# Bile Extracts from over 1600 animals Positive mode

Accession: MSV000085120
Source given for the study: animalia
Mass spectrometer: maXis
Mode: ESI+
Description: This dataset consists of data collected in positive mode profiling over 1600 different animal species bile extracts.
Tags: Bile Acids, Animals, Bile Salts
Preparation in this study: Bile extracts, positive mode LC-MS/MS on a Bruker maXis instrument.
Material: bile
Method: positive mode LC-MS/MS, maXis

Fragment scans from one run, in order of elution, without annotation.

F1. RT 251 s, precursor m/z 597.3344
597.3371: 1000
572.2375: 11
554.2576: 20
543.2648: 10
542.2561: 17
542.2215: 14
538.2471: 9
536.2258: 15
518.2203: 14
474.2989: 10
473.3191: 79
473.2638: 10
473.2126: 10
472.3180: 184
472.2292: 20
471.3316: 14
342.1750: 10
256.1671: 17
255.1622: 12
217.1463: 10
211.1430: 12
148.0041: 15

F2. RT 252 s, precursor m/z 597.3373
597.3360: 1000
595.3188: 85
578.3517: 37
572.2501: 66
562.2380: 34
555.2551: 47
554.2514: 82
542.2420: 63
536.2307: 49
536.1910: 84
473.3247: 75
472.3177: 215
472.2473: 46
372.1241: 41
348.1057: 32
288.1112: 39
271.0518: 68
226.1291: 31
169.0209: 34
148.0042: 72
147.9879: 35
126.0241: 43

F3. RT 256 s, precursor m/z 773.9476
516.2981: 53
499.2896: 36
498.2864: 116
482.2763: 89
481.2789: 286
480.2764: 1000
463.2704: 21
462.2649: 61

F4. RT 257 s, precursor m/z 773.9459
516.2982: 55
499.2899: 38
498.2863: 118
482.2765: 86
481.2787: 297
480.2757: 1000
462.2665: 65

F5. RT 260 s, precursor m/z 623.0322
623.0315: 912
558.0174: 322
541.0062: 115
540.0062: 1000
478.9873: 52
477.9884: 398
475.9936: 220
457.9818: 63
455.9867: 195
415.9725: 127
413.9763: 152
395.9661: 51
393.9694: 215
373.9597: 42
353.9526: 43
351.9588: 101
331.9528: 126
329.9589: 48
291.9377: 48
290.9263: 43
289.9435: 73
287.9454: 46

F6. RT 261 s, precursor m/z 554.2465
554.2445: 1000
538.2328: 21
537.2340: 59
537.0932: 9
536.2348: 204
535.2278: 7
520.2313: 8
520.1755: 10
518.2205: 44
518.1575: 11
508.2494: 11
481.2783: 8
480.2655: 8
455.3102: 9
255.0984: 8
227.9456: 7
217.9937: 18
209.9690: 8
199.9901: 72
181.9820: 10
173.1273: 7
163.9678: 16

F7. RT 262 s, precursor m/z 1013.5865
516.2974: 29
499.2937: 45
498.2882: 161
483.2819: 31
482.2775: 87
481.2810: 379
480.2772: 1000
480.1559: 31
462.2708: 66
337.2509: 30

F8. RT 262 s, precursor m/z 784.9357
540.2791: 51
539.2972: 148
539.1772: 60
538.2802: 796
522.2701: 59
521.2739: 156
521.2256: 63
520.2643: 275
520.2279: 102
503.2681: 118
502.2448: 76
499.2838: 64
499.2170: 48
498.2869: 180
482.2775: 134
481.2770: 400
480.2748: 1000
480.0884: 57
462.2650: 125
337.2488: 52
201.1690: 63
184.0642: 85

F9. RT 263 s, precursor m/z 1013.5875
516.2943: 30
499.2989: 45
498.2874: 143
482.2736: 80
481.2788: 273
480.2757: 1000
463.2700: 23
462.2645: 89
337.2513: 27
126.0200: 25

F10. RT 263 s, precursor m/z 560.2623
560.2651: 1000
558.2358: 70
557.2495: 41
542.2300: 32
540.2627: 46
524.2478: 56
480.2735: 90
465.4133: 158
452.1982: 35
437.3468: 33
356.2701: 31
355.2556: 47
339.2657: 30
337.2547: 61
319.2236: 30
253.1975: 50
213.1581: 49
185.1348: 36
169.9857: 69
162.1318: 33
149.1384: 52
126.0216: 55

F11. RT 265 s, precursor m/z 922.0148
922.0171: 1000
465.3057: 47
464.2870: 60
464.2583: 60
463.2775: 121
462.2650: 351
462.2037: 37
460.2309: 64
424.1798: 27
403.1809: 41
394.2133: 26
382.2050: 29
338.1917: 25
337.2339: 40
317.2336: 27
316.1482: 30
257.1916: 37
208.0623: 66
199.1452: 27
161.1319: 39
159.1149: 85
126.0188: 104

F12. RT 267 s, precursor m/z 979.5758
483.2967: 21
482.2898: 75
466.2876: 60
465.2835: 213
464.2815: 1000
464.1673: 35
463.2773: 27
462.2611: 113
339.2644: 29
201.1662: 22
126.0168: 23

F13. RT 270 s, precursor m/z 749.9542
483.2950: 43
482.2916: 116
467.2854: 20
466.2827: 85
465.2849: 309
464.2804: 1000
339.2689: 35
201.1635: 22

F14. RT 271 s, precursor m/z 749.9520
483.2959: 40
482.2910: 124
466.2827: 88
465.2847: 315
464.2808: 1000
339.2660: 38
208.0632: 20
201.1624: 24

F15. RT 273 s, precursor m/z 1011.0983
1001.6047: 30
1000.6017: 53
999.6056: 83
525.2858: 24
524.2835: 76
523.2876: 263
522.2859: 819
505.2731: 24
504.2755: 79
501.3070: 39
500.3008: 138
486.2661: 22
484.2935: 38
483.2954: 115
482.2927: 395
480.2782: 56
467.2864: 20
466.2838: 95
465.2846: 304
464.2809: 1000
464.1301: 26

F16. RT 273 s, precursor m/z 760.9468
524.2889: 46
523.2891: 200
522.2843: 586
506.2798: 28
505.2794: 79
504.2752: 232
500.3036: 20
488.2617: 21
487.2688: 74
486.2611: 213
483.2936: 35
482.2920: 133
480.2683: 29
467.2816: 23
466.2841: 85
465.2840: 273
464.2811: 1000
339.2627: 38
148.0020: 26

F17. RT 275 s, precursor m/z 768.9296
523.2896: 54
522.2811: 179
505.2805: 24
504.2739: 79
503.2356: 27
502.2316: 85
487.2639: 22
486.2626: 55
483.2880: 26
482.2899: 81
466.2830: 81
465.2851: 327
465.1889: 22
464.2821: 1000
340.2682: 21
339.2679: 57
321.2628: 21
302.1345: 21
288.1329: 30
208.0617: 30
201.1637: 39

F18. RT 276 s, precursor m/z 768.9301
544.2563: 23
523.2842: 54
522.2848: 208
520.2386: 31
505.2695: 33
504.2761: 82
503.2125: 26
502.2241: 55
486.2608: 63
483.2968: 26
482.2912: 73
467.2878: 31
466.2822: 103
465.2852: 279
464.2806: 1000
340.2733: 24
339.2704: 68
321.2588: 27
208.0668: 24
201.1618: 38
175.1471: 28
126.0200: 23

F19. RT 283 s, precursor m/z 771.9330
544.2763: 93
524.2867: 68
523.2910: 188
522.2877: 716
522.1705: 34
520.2489: 45
505.2623: 78
504.2757: 260
503.2302: 53
502.2307: 102
487.2689: 119
486.2631: 192
483.2879: 39
482.2917: 109
467.2562: 40
466.2846: 137
465.2866: 375
464.2830: 1000
340.2719: 31
339.2666: 36
302.1512: 42
208.0636: 33

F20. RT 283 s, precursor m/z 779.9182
545.2579: 103
544.2721: 343
538.2596: 62
524.3130: 49
523.2894: 163
522.2844: 388
518.2023: 91
505.2586: 53
504.2797: 210
504.2340: 83
502.2186: 56
487.2769: 101
486.2649: 269
483.2672: 53
482.2868: 198
466.2785: 102
465.2818: 290
465.1836: 58
464.2777: 1000
464.1500: 48
201.1672: 72
126.0234: 45

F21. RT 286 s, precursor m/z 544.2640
544.2646: 1000
542.2489: 47
542.2155: 30
541.2759: 15
528.2637: 20
528.2384: 16
527.2678: 35
526.2441: 55
524.1691: 14
521.2293: 16
520.2452: 22
508.2129: 28
506.2580: 16
504.2223: 16
451.2321: 15
412.1958: 13
366.2762: 13
314.1905: 14
255.1462: 20
242.0067: 20
195.1485: 16
142.9267: 14

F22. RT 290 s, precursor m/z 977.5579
522.2879: 73
504.2753: 37
502.2393: 58
501.2509: 104
500.2395: 466
482.2947: 42
481.2760: 38
481.2477: 34
480.2674: 106
479.2656: 353
478.2605: 1000
466.2864: 71
465.2845: 272
464.2826: 810
460.2553: 69
354.2531: 47
354.1639: 31
353.2429: 136
335.2384: 65
208.0582: 37
201.1647: 34
148.0051: 65

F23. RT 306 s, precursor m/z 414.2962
414.2941: 1000
412.2981: 21
412.2585: 21
357.2905: 35
356.2867: 32
339.2823: 22
339.2563: 28
321.2526: 26
232.1751: 23
229.1857: 21
208.1680: 22
201.1630: 60
189.1641: 23
189.1283: 31
185.1295: 24
177.1227: 29
175.1494: 23
173.1317: 29
163.1096: 24
149.1254: 27
135.1169: 36
121.1039: 42

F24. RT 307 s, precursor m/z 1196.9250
1006.8027: 22
892.3129: 20
805.5880: 28
803.3015: 21
544.2638: 37
523.2625: 21
433.3053: 39
432.3106: 111
416.3060: 35
415.3006: 284
415.2427: 48
414.2978: 1000
414.2134: 83
356.2967: 21

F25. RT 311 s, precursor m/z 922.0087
922.0167: 1000
789.9976: 59
710.9395: 53
677.9855: 57
600.2679: 53
583.2379: 65
565.9662: 57
545.2783: 155
544.2607: 259
301.1302: 133

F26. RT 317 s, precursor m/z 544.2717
544.2695: 1000
542.2614: 115
541.2411: 57
415.3016: 60
323.2086: 61
305.1386: 57
265.1959: 52
255.2088: 61
220.0179: 62
201.1708: 77
199.1099: 57
147.9883: 76
147.1197: 61
133.1023: 59
123.0232: 56
99.0575: 56

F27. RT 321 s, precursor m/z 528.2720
528.2718: 1000
518.2097: 22
363.3143: 22
356.2920: 24
256.1942: 22
241.1624: 27
223.0711: 23
215.1723: 43
201.1604: 30
175.1359: 27
145.1029: 22
140.0696: 47

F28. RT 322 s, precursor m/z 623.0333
623.0322: 1000
559.0184: 61
558.0134: 331
541.0107: 100
540.0070: 978
478.9898: 51
477.9880: 406
475.9922: 229
457.9851: 90
455.9868: 212
415.9718: 128
413.9732: 117
393.9703: 244
353.9622: 72
351.9600: 89
333.9450: 49
331.9525: 172
329.9600: 51
291.9399: 52
289.9417: 50
287.9460: 93
269.9401: 48

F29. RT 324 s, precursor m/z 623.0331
623.0342: 916
558.0182: 371
541.0079: 130
540.0027: 1000
478.9973: 71
477.9873: 371
475.9879: 192
457.9813: 65
455.9856: 177
415.9706: 115
413.9733: 146
395.9666: 46
393.9691: 229
391.9845: 44
353.9519: 44
351.9605: 41
331.9530: 79
309.9552: 43
290.9222: 48
289.9415: 91
287.9474: 49
274.9371: 49

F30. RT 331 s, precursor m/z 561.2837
561.2768: 183
559.2588: 27
528.3151: 81
526.2942: 42
442.3331: 39
441.3380: 74
387.2543: 25
345.1477: 22
343.1871: 22
204.1807: 28
201.1561: 20
176.1059: 21
162.1305: 21
160.9461: 42
160.9225: 21
148.0033: 130
147.1134: 26
144.9370: 59
142.9369: 1000

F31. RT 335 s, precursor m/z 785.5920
358.2814: 372
358.2394: 78
357.2735: 1000
357.1701: 49
339.2638: 77
321.0316: 37
275.2032: 51
261.1902: 44
247.1780: 36
244.2139: 38
243.1941: 67
229.2012: 54
217.1873: 62
215.1840: 53
207.1434: 50
207.0762: 38
201.1583: 94
195.1294: 49
189.1666: 37
184.0742: 386
183.1257: 36
149.1368: 70

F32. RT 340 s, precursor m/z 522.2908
505.2694: 36
504.2450: 37
488.2535: 58
487.2624: 67
486.2603: 198
486.1812: 40
481.2122: 36
361.2495: 36
307.2480: 39
303.9435: 34
293.2312: 38
230.1695: 35
202.1645: 38
186.0751: 46
185.0794: 147
184.0717: 1000
184.0246: 79
176.0351: 43
174.1372: 34
148.0008: 417
133.1052: 49
124.9932: 35

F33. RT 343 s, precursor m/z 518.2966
464.2805: 140
393.2796: 141
365.2800: 238
347.2681: 105
269.1912: 257
267.1782: 147
241.1957: 134
241.1607: 136
227.1367: 107
211.1471: 126
201.1589: 196
184.0732: 1000
173.0885: 165
163.1493: 122
161.1318: 227
159.1112: 128
148.0005: 107
133.1030: 189
126.0195: 133
109.1010: 197
104.1027: 104
95.0812: 140

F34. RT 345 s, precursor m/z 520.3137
520.3160: 71
502.2934: 51
396.3019: 53
395.2925: 162
377.2820: 53
367.2989: 69
269.1895: 76
250.1093: 48
201.1623: 60
185.0780: 54
184.0724: 1000
175.1141: 53
173.0967: 55
161.0960: 50
159.1170: 50
145.0980: 43
135.1170: 61
133.0988: 45
126.0199: 78
124.9965: 44
121.0998: 44
104.1052: 166

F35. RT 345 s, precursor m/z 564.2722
564.2722: 1000
562.2637: 36
562.2299: 31
544.2337: 22
508.2870: 24
508.2435: 50
507.2487: 277
507.1750: 40
464.1778: 24
463.2259: 29
423.2891: 26
362.2796: 23
276.1218: 25
203.0665: 22
184.0720: 28
183.1179: 29
158.9655: 27
148.0027: 47
147.9845: 26
146.9665: 49
142.9284: 32
104.1062: 167

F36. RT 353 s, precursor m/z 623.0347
623.0346: 906
558.0143: 382
541.0067: 132
540.0046: 1000
478.9843: 53
477.9917: 382
475.9938: 263
457.9875: 61
455.9900: 236
416.9571: 56
415.9734: 171
413.9778: 145
393.9710: 237
353.9582: 60
352.9442: 52
351.9537: 106
349.9632: 58
331.9466: 144
291.9395: 57
290.9307: 51
289.9414: 101
274.9374: 61

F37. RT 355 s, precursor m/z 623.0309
623.0336: 972
558.0175: 299
541.0067: 139
540.0063: 1000
478.9747: 59
477.9907: 398
475.9925: 242
457.9773: 74
455.9832: 187
416.9556: 57
415.9710: 122
413.9725: 188
395.9667: 48
393.9713: 220
373.9622: 50
351.9626: 87
349.9604: 58
331.9495: 134
329.9516: 57
290.9255: 54
289.9426: 91
269.9368: 46

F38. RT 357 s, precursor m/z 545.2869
543.2584: 111
425.3122: 21
423.3094: 30
423.2377: 22
340.2856: 32
339.2868: 118
327.0684: 20
184.0689: 195
184.0197: 27
160.9482: 26
157.0988: 45
146.9780: 100
144.9310: 40
143.9431: 29
142.9375: 1000
109.1016: 29
104.1030: 45
95.0835: 27

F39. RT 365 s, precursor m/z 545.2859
545.2780: 162
486.2665: 25
485.2578: 119
339.2973: 35
258.1141: 21
217.1554: 21
195.1164: 26
184.0718: 49
183.9599: 27
160.9460: 35
144.9344: 68
142.9383: 1000
104.1089: 27

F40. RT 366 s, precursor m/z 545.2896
545.2818: 276
486.2792: 26
485.2647: 57
485.1597: 23
421.2866: 25
184.0776: 63
160.9519: 24
146.9809: 49
144.9308: 24
142.9373: 1000
121.0953: 20

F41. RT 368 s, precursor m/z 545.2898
545.2852: 757
529.4440: 22
504.1796: 22
486.2697: 27
485.2689: 50
460.2361: 32
339.2760: 23
243.0292: 24
208.0587: 23
184.0679: 71
175.1124: 23
160.9516: 35
151.1059: 22
149.1100: 39
144.9335: 50
142.9364: 1000
121.1020: 23
104.1014: 25

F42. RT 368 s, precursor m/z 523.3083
504.2689: 68
486.2673: 116
468.3082: 60
447.5067: 56
444.3486: 97
443.3474: 296
443.3074: 123
443.2719: 58
426.3406: 152
425.3319: 525
425.2589: 57
423.3241: 95
408.3368: 95
407.3267: 290
255.2015: 66
199.0360: 62
185.0700: 75
184.0733: 1000
184.0273: 90
148.0039: 224
147.1136: 61
104.1012: 162

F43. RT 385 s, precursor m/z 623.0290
623.0335: 956
558.0133: 403
541.0062: 136
540.0018: 1000
478.9947: 61
477.9866: 517
475.9923: 255
457.9801: 79
455.9875: 256
415.9724: 149
413.9753: 149
393.9727: 238
373.9633: 61
353.9521: 59
351.9567: 103
331.9550: 118
329.9591: 105
301.1393: 80
291.9416: 59
290.9293: 74
289.9445: 116
204.9721: 57

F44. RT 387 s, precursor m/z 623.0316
623.0313: 788
559.0214: 59
558.0140: 217
541.0066: 133
540.0056: 1000
477.9908: 419
475.9897: 281
457.9824: 101
455.9836: 187
415.9726: 145
413.9774: 139
393.9718: 299
373.9640: 76
351.9603: 106
331.9553: 128
311.9470: 49
291.9445: 63
289.9449: 86
287.9451: 61
274.9312: 49
245.9307: 49
204.9704: 64

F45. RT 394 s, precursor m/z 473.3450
473.3444: 1000
402.9140: 24
305.1516: 35
196.9125: 25
194.9013: 29
189.0940: 25
158.0671: 31
135.0059: 65

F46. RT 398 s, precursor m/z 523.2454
523.2471: 525
488.2392: 46
487.2665: 30
486.2987: 35
481.3674: 55
341.2983: 49
250.0855: 31
197.0547: 32
190.1511: 35
184.0768: 127
181.0412: 31
148.0038: 96
147.9893: 82
144.9435: 33
144.1013: 33
142.9381: 1000

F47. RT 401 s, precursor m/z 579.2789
522.1780: 64
502.5213: 59
302.1501: 130
301.1393: 593
292.1063: 146
282.2843: 162
280.2672: 71
275.0998: 67
274.0913: 91
265.2658: 93
265.2184: 61
264.2654: 1000
252.2713: 132
215.0547: 66
197.0458: 76
186.0842: 62
184.0588: 59
179.0324: 95
167.0293: 81
150.0447: 62
142.9362: 142
124.0350: 58

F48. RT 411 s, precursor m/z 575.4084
575.4149: 1000
507.2972: 25
301.1446: 33
283.2822: 22
282.2815: 64
275.1063: 42
274.0900: 34
265.2717: 83
265.2102: 23
264.2665: 281
256.0724: 42
252.2684: 38
232.0808: 21
184.0736: 52
182.0344: 32
179.0277: 36
167.0389: 25
166.0520: 21
150.0577: 22
135.0068: 31
124.0339: 26
121.0270: 73

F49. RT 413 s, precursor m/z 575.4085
575.4100: 1000
520.4913: 73
301.1458: 54
292.1012: 51
282.2785: 182
274.0917: 122
265.2712: 131
264.2664: 760
264.2173: 121
252.2707: 55
215.0459: 53
214.0755: 50
214.0369: 56
197.0482: 212
196.0621: 64
196.0414: 52
186.0699: 53
181.0072: 48
171.0356: 73
169.0417: 49
167.0313: 77
121.0308: 73

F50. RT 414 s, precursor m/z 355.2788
355.2789: 1000
265.2596: 53
264.2540: 79
237.0362: 28
216.1719: 40
211.1546: 40
185.0838: 50
184.0721: 146
177.0910: 32
166.9810: 34
161.1327: 42
133.0639: 31
116.9891: 32
110.9737: 40
105.0692: 42
96.9839: 33

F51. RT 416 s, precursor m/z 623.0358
623.0323: 769
559.0196: 77
558.0173: 332
540.9990: 93
540.0075: 1000
478.9709: 52
477.9934: 346
477.0094: 57
475.9947: 258
457.9863: 82
455.9887: 237
415.9764: 162
413.9711: 93
393.9673: 239
353.9586: 69
351.9532: 92
331.9571: 121
291.9421: 55
290.9247: 75
289.9458: 60
269.9389: 72
125.9901: 60

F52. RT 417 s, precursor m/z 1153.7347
845.6336: 163
844.6229: 103
700.5756: 89
683.5651: 133
682.5491: 215
538.5152: 147
522.5162: 174
521.5034: 560
520.5026: 1000
504.5112: 79
503.4943: 143
502.4981: 206
502.4295: 67
292.1001: 237
282.2819: 108
275.0907: 134
274.0898: 530
274.0565: 93
274.0272: 71
265.2706: 205
264.2625: 929
252.2616: 150

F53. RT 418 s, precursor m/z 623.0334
623.0342: 1000
559.0202: 63
558.0171: 312
541.0160: 88
540.0070: 956
477.9891: 503
475.9940: 212
457.9834: 52
455.9882: 263
415.9738: 196
413.9743: 163
393.9722: 222
373.9635: 67
353.9575: 62
351.9649: 104
331.9493: 112
329.9583: 57
291.9406: 65
290.9174: 59
289.9421: 52
287.9486: 67
269.9392: 64

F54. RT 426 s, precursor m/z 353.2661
309.2071: 40
277.0319: 44
265.2733: 156
264.2647: 378
264.1865: 38
185.0771: 110
184.0726: 1000
184.0287: 77
161.0827: 32
149.0679: 37
147.0815: 36
124.9984: 116
107.0781: 32
96.0831: 46
96.0641: 36

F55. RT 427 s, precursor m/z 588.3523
365.1051: 290
347.0814: 177
317.0417: 130
314.0784: 275
314.0182: 154
301.1344: 147
282.2610: 134
274.0953: 126
268.0015: 143
264.2656: 1000
264.2042: 128
257.1497: 125
252.2616: 253
134.9960: 191
116.0695: 141

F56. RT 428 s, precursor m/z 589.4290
589.4249: 1000
495.9157: 34
365.0642: 36
348.1065: 33
347.1070: 44
314.0894: 38
314.0450: 44
269.2047: 34
264.2682: 159
262.2417: 44
256.2632: 74
216.9277: 38
200.9433: 39
184.0714: 53
176.0660: 34
134.9977: 58
121.0968: 41

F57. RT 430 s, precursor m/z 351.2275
306.9964: 34
265.2703: 199
264.2612: 428
240.9768: 34
185.0797: 66
184.0712: 1000
124.9955: 109
107.0815: 45

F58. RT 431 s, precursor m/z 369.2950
369.2945: 1000
273.2413: 31
264.2667: 43
264.2395: 47
186.0674: 53
185.0757: 52
184.0705: 306
124.9930: 54
119.0543: 30
105.0707: 30

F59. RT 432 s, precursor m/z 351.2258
349.2054: 219
349.1588: 99
265.2616: 106
265.2229: 52
264.2692: 764
191.1412: 63
186.0801: 54
184.0710: 1000
124.9932: 62
104.1028: 62
96.0710: 63

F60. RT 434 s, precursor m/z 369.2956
369.2951: 1000
266.2698: 53
265.2672: 53
264.2725: 72
185.0747: 84
184.0710: 796
124.9994: 50
95.0843: 56

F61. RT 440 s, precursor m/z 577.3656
521.5143: 58
520.5127: 147
502.4809: 67
292.0951: 96
282.2807: 90
275.0968: 52
274.0881: 202
265.2700: 171
264.2675: 1000
264.2195: 99
256.0821: 76
252.2703: 86
232.0815: 70
214.0693: 78
197.0446: 176
197.0229: 64
196.0591: 130
184.0756: 48
178.0519: 71
167.0359: 229
166.0499: 49
121.0264: 127

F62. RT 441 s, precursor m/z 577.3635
521.5049: 66
520.5075: 146
502.4976: 93
292.1051: 100
283.2842: 46
282.2812: 87
274.0917: 319
265.2772: 203
264.2666: 1000
256.0761: 120
252.2684: 108
232.0638: 52
215.0492: 71
197.0415: 302
196.0522: 66
184.0589: 60
179.0347: 64
178.0396: 58
172.0479: 45
167.0339: 339
151.0312: 55
121.0256: 125

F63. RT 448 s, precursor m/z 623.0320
623.0323: 970
602.0085: 55
558.0147: 395
541.0123: 184
540.0040: 1000
478.9740: 78
477.9891: 513
475.9961: 251
457.9852: 71
455.9812: 133
415.9691: 165
413.9780: 207
395.9655: 62
393.9675: 292
353.9523: 61
351.9455: 128
349.9690: 88
331.9550: 156
311.9497: 56
290.9213: 55
269.9409: 59
248.9779: 54
